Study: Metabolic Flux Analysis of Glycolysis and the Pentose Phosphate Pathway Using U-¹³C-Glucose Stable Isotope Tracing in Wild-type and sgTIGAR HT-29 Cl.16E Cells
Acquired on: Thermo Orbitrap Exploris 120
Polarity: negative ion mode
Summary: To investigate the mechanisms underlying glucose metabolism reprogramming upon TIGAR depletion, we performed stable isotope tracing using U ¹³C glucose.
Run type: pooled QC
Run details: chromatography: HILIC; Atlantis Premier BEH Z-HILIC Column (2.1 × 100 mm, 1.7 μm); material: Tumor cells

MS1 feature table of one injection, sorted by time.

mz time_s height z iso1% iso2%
129.0193 391 1.2e5 - - -
99.9258 391 9.7e4 - - -
83.0251 391 9.4e4 - - -
143.9156 391 8.7e4 - - -
90.0097 391 6.9e4 - - -
101.0608 391 1.1e5 - - -
126.0309 391 5.4e4 - - -
134.8946 392 2.6e5 - - -
96.9601 392 1.3e5 - - -
99.0087 392 1.1e5 - - -
112.9225 392 5.5e4 - - -
130.0873 393 2.2e5 - - -
111.0199 393 1.1e5 1 6 -
136.8916 393 9.5e4 - - -
71.0139 393 9.1e4 - - -
104.0128 393 5.9e4 - - -
96.0204 393 1.3e5 - - -
135.0424 393 1.2e5 - - -
74.0328 393 2.7e4 - - -
111.0198 394 1.1e5 - - -
92.0254 394 9.5e4 - - -
83.0251 394 9.8e4 - - -
72.9931 394 6.6e4 - - -
95.0251 394 4.4e4 - - -
116.0717 395 1.4e5 - - -
74.0247 395 1.4e5 - - -
71.0139 395 1.1e5 - - -
104.0128 395 6.5e4 - - -
96.0091 395 6.2e4 - - -
98.0247 395 5.8e4 - - -
108.0315 395 4.0e4 - - -
112.9992 395 3.8e4 - - -
145.0506 395 3.0e4 1 8 -
87.0087 396 2.6e5 - - -
129.0193 396 1.5e5 - - -
157.0142 396 1.4e5 1 5 -
118.0160 396 8.1e4 - - -
109.0156 396 5.6e4 1 4 67
113.0244 396 3.3e4 - - -
147.0298 396 1.3e5 - - -
